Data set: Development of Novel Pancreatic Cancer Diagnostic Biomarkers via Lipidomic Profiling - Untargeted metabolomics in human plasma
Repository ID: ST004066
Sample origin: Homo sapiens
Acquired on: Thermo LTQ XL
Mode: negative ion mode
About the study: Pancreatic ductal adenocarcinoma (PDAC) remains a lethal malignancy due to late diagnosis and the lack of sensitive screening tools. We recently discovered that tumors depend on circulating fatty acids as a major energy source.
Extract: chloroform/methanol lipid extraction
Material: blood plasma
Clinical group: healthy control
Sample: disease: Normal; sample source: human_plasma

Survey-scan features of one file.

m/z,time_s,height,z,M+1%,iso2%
427.3,190,9.6e5,1,23,28
459.3,190,4.5e5,1,28,-
91.0,190,2.9e5,-,-,-
449.3,190,1.9e5,-,-,-
454.3,190,1.3e5,-,-,-
238.9,194,6.7e4,-,-,-
241.2,196,5.6e4,-,-,-
325.2,196,2.8e5,1,20,-
159.0,196,5.7e4,-,-,-
164.9,196,4.8e4,-,-,-
293.2,197,8.3e4,-,-,-
170.9,197,5.5e4,-,-,-
250.1,198,5.6e5,1,16,-
242.9,198,8.6e4,-,-,-
316.9,201,5.8e4,-,-,-
323.2,203,5.1e5,-,-,-
313.1,203,2.1e5,-,-,-
277.2,203,1.4e5,-,-,-
315.1,203,7.8e4,-,-,-
229.2,203,7.0e4,-,-,-
297.2,207,6.0e4,-,-,-
339.2,209,2.6e5,1,20,-
311.2,212,8.7e4,-,-,-
243.2,212,7.3e4,-,-,-
586.3,217,1.7e5,-,-,-
512.3,217,1.4e5,-,-,-
257.2,218,9.1e4,-,-,-
187.1,218,5.4e4,-,-,-
201.1,218,4.4e4,-,-,-
562.3,219,1.2e5,-,-,-
238.9,221,4.4e4,-,-,-
473.3,224,8.3e5,1,29,-
538.3,224,4.4e5,1,23,-
378.2,224,5.8e4,-,-,-
249.1,229,1.7e5,-,-,-
271.2,229,1.0e5,-,-,-
297.2,229,6.9e4,-,-,-
173.1,229,1.0e5,-,-,-
201.1,229,4.4e4,-,-,-
612.3,231,1.5e5,-,-,-
